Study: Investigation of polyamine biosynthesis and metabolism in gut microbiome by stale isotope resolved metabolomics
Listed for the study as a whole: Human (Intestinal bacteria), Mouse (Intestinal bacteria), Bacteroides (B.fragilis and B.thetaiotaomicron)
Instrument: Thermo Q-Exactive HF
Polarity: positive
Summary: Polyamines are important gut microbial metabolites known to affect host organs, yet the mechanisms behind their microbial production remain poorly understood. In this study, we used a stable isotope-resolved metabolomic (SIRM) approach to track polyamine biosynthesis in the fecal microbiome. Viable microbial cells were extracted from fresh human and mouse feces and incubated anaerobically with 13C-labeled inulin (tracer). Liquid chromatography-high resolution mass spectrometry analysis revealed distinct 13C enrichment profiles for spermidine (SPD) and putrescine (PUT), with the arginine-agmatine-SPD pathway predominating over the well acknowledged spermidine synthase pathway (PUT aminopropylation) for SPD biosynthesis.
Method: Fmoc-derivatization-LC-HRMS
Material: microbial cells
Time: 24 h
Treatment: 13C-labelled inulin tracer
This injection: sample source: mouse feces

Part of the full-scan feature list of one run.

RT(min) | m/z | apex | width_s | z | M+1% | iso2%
16.20 | 86.097 | 7.1e5 | 11 | - | - | -
16.23 | 131.156 | 5.2e6 | 5 | - | - | -
16.25 | 130.117 | 1.1e6 | 1 | - | - | -
16.26 | 130.143 | 9.1e5 | 2 | - | - | -
16.26 | 130.199 | 4.3e6 | 5 | 1 | 10 | -
16.27 | 130.176 | 1.1e6 | 3 | - | - | -
16.29 | 130.120 | 3.4e6 | 3 | - | - | -
16.29 | 130.200 | 3.0e6 | 1 | - | - | -
16.31 | 130.171 | 1.0e6 | 2 | - | - | -
16.32 | 131.156 | 4.2e6 | 1 | - | - | -
16.33 | 102.128 | 5.2e6 | 6 | - | - | -
16.33 | 130.119 | 4.0e6 | 5 | - | - | -
16.33 | 86.097 | 8.2e5 | 2 | - | - | -
16.36 | 131.157 | 4.4e6 | 2 | - | - | -
16.36 | 130.120 | 3.8e6 | 3 | - | - | -
16.36 | 373.303 | 2.4e6 | 42 | - | - | -
16.36 | 89.116 | 7.5e5 | 16 | - | - | -
16.39 | 118.086 | 7.8e5 | 69 | - | - | -
16.39 | 130.142 | 1.3e6 | 3 | - | - | -
16.40 | 130.198 | 3.3e6 | 3 | - | - | -
16.40 | 116.143 | 9.4e5 | 31 | - | - | -
16.41 | 81.070 | 7.1e5 | 7 | - | - | -
16.41 | 130.118 | 3.3e6 | 2 | - | - | -
16.42 | 107.049 | 3.8e6 | 9 | - | - | -
16.46 | 99.081 | 3.4e6 | 8 | - | - | -
16.48 | 80.050 | 1.9e6 | 29 | 1 | 7 | -
16.51 | 130.119 | 3.3e6 | 2 | - | - | -
16.51 | 130.176 | 7.8e5 | 7 | - | - | -
16.52 | 90.507 | 8.6e5 | 3 | - | - | -
16.52 | 88.504 | 6.2e5 | 11 | - | - | -
16.52 | 130.199 | 3.0e6 | 2 | - | - | -
16.52 | 111.522 | 9.4e5 | 3 | - | - | -
16.52 | 101.012 | 7.7e5 | 5 | - | - | -
16.53 | 100.014 | 1.5e6 | 11 | - | - | -
16.53 | 117.960 | 4.5e6 | 13 | - | - | -
16.53 | 116.962 | 2.3e6 | 11 | - | - | -
16.53 | 143.959 | 1.3e6 | 10 | - | - | -
16.53 | 133.975 | 1.2e6 | 12 | - | - | -
16.53 | 100.957 | 7.8e5 | 11 | - | - | -
16.53 | 114.956 | 6.0e5 | 7 | - | - | -
16.54 | 100.011 | 5.1e6 | 13 | - | - | -
16.54 | 101.509 | 1.6e6 | 10 | - | - | -
16.54 | 90.507 | 8.8e5 | 2 | - | - | -
16.54 | 140.975 | 7.3e5 | 8 | - | - | -
16.54 | 113.017 | 6.6e5 | 3 | - | - | -
16.54 | 110.514 | 6.4e5 | 4 | - | - | -
16.55 | 112.018 | 3.2e6 | 6 | - | - | -
16.55 | 138.980 | 1.8e6 | 12 | - | - | -
16.55 | 156.990 | 1.3e6 | 8 | - | - | -
16.55 | 184.001 | 9.8e5 | 10 | - | - | -
16.55 | 158.986 | 6.4e5 | 5 | - | - | -
16.55 | 186.981 | 6.1e5 | 4 | - | - | -
16.55 | 116.972 | 2.1e6 | 11 | - | - | -
16.55 | 98.962 | 1.7e6 | 11 | - | - | -
16.55 | 119.957 | 7.0e5 | 9 | - | - | -
16.55 | 109.019 | 6.1e5 | 5 | - | - | -
16.56 | 101.060 | 4.0e6 | 9 | - | - | -
16.56 | 89.002 | 9.1e5 | 5 | - | - | -
16.56 | 109.515 | 2.8e6 | 10 | - | - | -
16.56 | 141.983 | 1.9e6 | 5 | - | - | -
16.56 | 165.991 | 1.9e6 | 9 | - | - | -
16.56 | 88.005 | 1.5e6 | 12 | - | - | -
16.56 | 184.985 | 1.4e6 | 8 | - | - | -
16.56 | 247.166 | 1.1e6 | 49 | - | - | -
16.56 | 254.968 | 9.0e5 | 14 | - | - | -
16.56 | 157.988 | 7.5e5 | 5 | - | - | -
16.57 | 252.972 | 2.5e6 | 13 | - | - | -
16.57 | 82.538 | 2.1e6 | 2 | - | - | -
16.57 | 111.519 | 1.6e6 | 3 | - | - | -
16.57 | 90.526 | 1.5e6 | 1 | - | - | -
16.57 | 94.045 | 8.8e5 | 1 | - | - | -
16.57 | 90.507 | 8.6e5 | 3 | - | - | -
16.57 | 167.986 | 7.2e5 | 6 | - | - | -
16.57 | 229.957 | 6.1e5 | 12 | - | - | -
16.58 | 131.156 | 3.3e6 | 5 | - | - | -
16.58 | 118.967 | 9.3e5 | 10 | - | - | -
16.59 | 270.983 | 7.1e5 | 13 | - | - | -
16.60 | 130.120 | 2.8e6 | 2 | - | - | -
16.60 | 97.010 | 9.7e5 | 9 | - | - | -
16.60 | 130.200 | 2.2e6 | 2 | - | - | -
16.61 | 79.055 | 1.3e6 | 10 | - | - | -
16.63 | 130.119 | 2.2e6 | 2 | - | - | -
16.63 | 98.014 | 2.0e6 | 14 | - | - | -
16.63 | 90.526 | 1.7e6 | 3 | - | - | -
16.63 | 101.060 | 4.6e6 | 6 | - | - | -
16.63 | 89.060 | 3.9e6 | 15 | - | - | -
16.63 | 109.515 | 1.5e6 | 4 | - | - | -
16.64 | 171.149 | 2.7e6 | 51 | - | - | -
16.64 | 130.200 | 2.0e6 | 2 | - | - | -
16.64 | 112.967 | 1.3e6 | 13 | - | - | -
16.64 | 127.112 | 6.1e5 | 14 | - | - | -
16.65 | 116.053 | 1.9e6 | 25 | - | - | -
16.65 | 130.123 | 6.6e5 | 3 | - | - | -
16.65 | 193.973 | 6.4e5 | 14 | - | - | -
16.66 | 130.119 | 2.2e6 | 2 | - | - | -
16.67 | 108.518 | 2.9e6 | 5 | - | - | -
16.67 | 90.526 | 2.2e6 | 2 | - | - | -
16.67 | 99.531 | 1.9e6 | 5 | - | - | -
16.67 | 98.512 | 1.7e6 | 25 | - | - | -
16.67 | 88.024 | 6.3e5 | 2 | - | - | -
